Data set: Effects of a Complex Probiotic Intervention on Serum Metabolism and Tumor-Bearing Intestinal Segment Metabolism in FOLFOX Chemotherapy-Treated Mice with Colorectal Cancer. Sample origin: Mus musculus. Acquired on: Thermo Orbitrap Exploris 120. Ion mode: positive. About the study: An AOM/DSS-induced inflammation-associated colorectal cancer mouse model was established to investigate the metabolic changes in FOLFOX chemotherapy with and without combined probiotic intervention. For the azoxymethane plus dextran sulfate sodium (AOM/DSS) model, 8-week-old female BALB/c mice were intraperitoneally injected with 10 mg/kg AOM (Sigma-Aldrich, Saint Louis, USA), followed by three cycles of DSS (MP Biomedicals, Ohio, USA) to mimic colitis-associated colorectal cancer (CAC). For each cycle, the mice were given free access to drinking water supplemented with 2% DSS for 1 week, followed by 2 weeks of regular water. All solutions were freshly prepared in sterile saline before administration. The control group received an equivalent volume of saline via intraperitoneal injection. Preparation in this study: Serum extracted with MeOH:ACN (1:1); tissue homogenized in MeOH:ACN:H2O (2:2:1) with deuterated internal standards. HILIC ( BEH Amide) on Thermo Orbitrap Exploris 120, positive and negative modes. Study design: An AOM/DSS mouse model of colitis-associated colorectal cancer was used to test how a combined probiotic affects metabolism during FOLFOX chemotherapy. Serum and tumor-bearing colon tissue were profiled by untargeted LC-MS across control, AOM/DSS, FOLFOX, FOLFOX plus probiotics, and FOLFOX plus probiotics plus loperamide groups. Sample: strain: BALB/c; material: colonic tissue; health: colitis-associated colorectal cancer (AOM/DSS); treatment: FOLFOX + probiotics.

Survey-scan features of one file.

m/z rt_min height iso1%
83.060 0.12 2.0e6 -
136.062 0.12 6.7e5 -
107.967 0.16 1.2e6 -
649.124 0.20 1.6e6 49
395.055 0.20 1.2e6 20
651.139 0.20 8.4e5 32
74.098 0.21 2.9e5 -
351.017 0.24 7.0e5 -
670.467 0.26 2.5e6 -
684.202 0.26 1.3e6 -
445.367 0.27 2.2e6 -
647.458 0.27 1.9e6 -
226.180 0.27 9.8e5 -
269.226 0.27 4.4e5 -
438.378 0.28 3.1e6 -
754.535 0.28 2.4e6 64
408.368 0.28 1.1e6 -
354.285 0.29 3.3e6 -
526.431 0.29 3.2e6 -
482.404 0.29 3.1e6 -
310.221 0.29 1.7e6 -
540.446 0.29 1.7e6 -
296.206 0.29 1.2e6 -
211.169 0.29 9.8e5 -
256.227 0.29 7.9e5 -
312.238 0.30 2.8e6 -
245.186 0.30 2.6e6 -
370.279 0.30 1.7e6 -
846.541 0.30 1.4e6 -
844.521 0.30 9.2e5 -
86.096 0.30 8.2e5 -
774.598 0.31 2.9e6 -
776.556 0.31 2.8e6 38
764.521 0.31 2.5e6 -
822.537 0.31 2.1e6 -
766.537 0.31 2.1e6 -
740.521 0.31 1.8e6 -
716.558 0.31 1.7e6 -
778.575 0.31 1.5e6 -
720.588 0.31 1.3e6 -
728.557 0.31 1.3e6 -
744.552 0.33 3.1e6 51
720.552 0.33 2.2e6 -
824.554 0.33 2.1e6 53
772.525 0.33 1.7e6 -
702.540 0.33 1.3e6 -
718.536 0.33 1.2e6 -
704.521 0.33 1.1e6 -
207.076 0.34 1.0e6 -
219.076 0.34 7.9e5 -
140.002 0.34 5.7e5 -
231.170 0.34 3.3e5 -
332.331 0.35 2.0e6 27
617.343 0.35 1.8e6 41
273.167 0.35 1.7e6 -
104.107 0.35 1.5e6 -
635.298 0.35 1.1e6 -
467.277 0.35 1.0e6 -
317.193 0.35 9.5e5 -
275.125 0.35 9.5e5 -
603.271 0.35 7.9e5 -
214.180 0.35 7.2e5 -
651.327 0.35 6.8e5 38
215.125 0.35 6.5e5 -
186.149 0.35 6.1e5 -
545.398 0.35 5.6e5 -
703.214 0.35 5.2e5 -
140.118 0.35 5.1e5 -
190.086 0.35 5.1e5 -
279.079 0.35 4.7e5 -
289.141 0.35 4.6e5 -
200.164 0.35 4.2e5 -
541.367 0.35 4.2e5 -
155.106 0.35 3.0e5 -
850.251 0.35 2.9e5 -
862.557 0.35 2.8e5 -
418.176 0.35 2.5e5 -
83.060 0.36 2.2e6 -
193.143 0.36 1.0e6 -
543.382 0.36 1.0e6 32
517.367 0.36 7.3e5 -
565.365 0.36 5.8e5 -
631.359 0.36 5.7e5 -
629.195 0.36 5.2e5 -
194.115 0.36 3.9e5 -
886.556 0.36 3.5e5 -
413.320 0.36 3.0e5 -
219.113 0.36 2.8e5 -
555.176 0.36 2.7e5 -
202.086 0.36 2.7e5 -
790.559 0.37 2.5e6 -
603.327 0.37 2.2e6 34
281.149 0.37 8.3e5 -
814.559 0.37 8.3e5 45
251.139 0.37 7.0e5 -
235.090 0.37 6.9e5 -
812.543 0.37 6.5e5 41
437.374 0.37 5.7e5 -
837.547 0.37 5.5e5 -
190.050 0.37 5.4e5 -
277.155 0.37 4.9e5 -
610.301 0.37 4.2e5 -
795.514 0.37 4.2e5 -
385.274 0.37 4.0e5 -
126.102 0.37 4.0e5 -
811.491 0.37 3.4e5 -
230.051 0.37 3.3e5 -
841.577 0.37 3.1e5 -
403.293 0.37 3.1e5 -
145.076 0.37 2.8e5 -
130.086 0.37 2.6e5 -
99.055 0.37 2.5e5 -
205.097 0.37 2.5e5 -
247.053 0.38 2.8e6 13
381.311 0.38 2.4e6 25
298.222 0.38 2.1e6 15
161.071 0.38 2.1e6 -
172.063 0.38 2.1e6 -
316.223 0.38 1.7e6 18
302.207 0.38 1.6e6 -
179.128 0.38 1.5e6 -
261.110 0.38 1.4e6 -
303.178 0.38 1.4e6 -
72.081 0.38 1.1e6 -
169.076 0.38 9.3e5 -
349.273 0.38 8.0e5 -
229.043 0.38 7.7e5 -
255.065 0.38 7.4e5 -
319.151 0.38 7.1e5 -
159.055 0.38 5.7e5 -
174.055 0.38 5.6e5 -
367.296 0.38 5.2e5 -
295.165 0.38 5.1e5 -
321.242 0.38 4.2e5 -
226.180 0.38 3.6e5 -
90.091 0.38 3.0e5 -
446.399 0.38 2.4e5 -
187.144 0.39 2.3e6 -
171.138 0.39 1.8e6 -
205.061 0.39 1.7e6 -
174.078 0.39 1.7e6 -
268.212 0.39 1.6e6 -
587.275 0.39 1.4e6 35
235.111 0.39 1.4e6 -
270.191 0.39 1.3e6 -
342.249 0.39 1.1e6 -
308.160 0.39 9.9e5 -
201.110 0.39 9.2e5 -
114.091 0.39 8.7e5 -
288.192 0.39 8.1e5 -
186.221 0.39 7.6e5 -
174.068 0.39 6.7e5 -
177.066 0.39 5.9e5 -
117.102 0.39 5.7e5 -
146.060 0.39 4.8e5 -
265.064 0.39 4.8e5 -
353.280 0.39 4.7e5 -
647.354 0.39 4.7e5 -
428.285 0.39 4.7e5 -
157.076 0.39 4.4e5 -
137.071 0.39 4.2e5 -
158.117 0.39 4.1e5 -
103.075 0.39 4.1e5 -
171.113 0.39 3.7e5 -
195.138 0.39 3.3e5 -
589.290 0.39 2.8e5 -
243.170 0.40 3.2e6 -
125.071 0.40 1.8e6 -
254.196 0.40 1.7e6 -
311.233 0.40 1.3e6 -
247.094 0.40 1.3e6 -
289.162 0.40 1.2e6 -
116.070 0.40 1.2e6 -
314.217 0.40 1.1e6 -
226.165 0.40 1.0e6 -
158.060 0.40 1.0e6 -
204.065 0.40 9.6e5 -
305.136 0.40 8.2e5 -
162.055 0.40 6.9e5 -
346.233 0.40 6.9e5 -
110.060 0.40 6.4e5 -
276.134 0.40 6.4e5 -
129.102 0.40 5.8e5 -
415.280 0.40 5.7e5 -
187.050 0.40 4.2e5 -
472.311 0.40 4.0e5 -
253.164 0.41 2.1e6 -
490.291 0.41 1.5e6 -
251.106 0.41 1.3e6 -
332.218 0.41 1.2e6 -
165.112 0.41 1.2e6 -
187.094 0.41 8.8e5 -
261.126 0.41 8.4e5 -
816.574 0.41 8.3e5 -
789.549 0.41 8.0e5 -
332.316 0.41 7.8e5 -
363.133 0.41 7.7e5 -
227.212 0.41 7.2e5 -
174.149 0.41 6.7e5 -
229.155 0.41 5.8e5 -
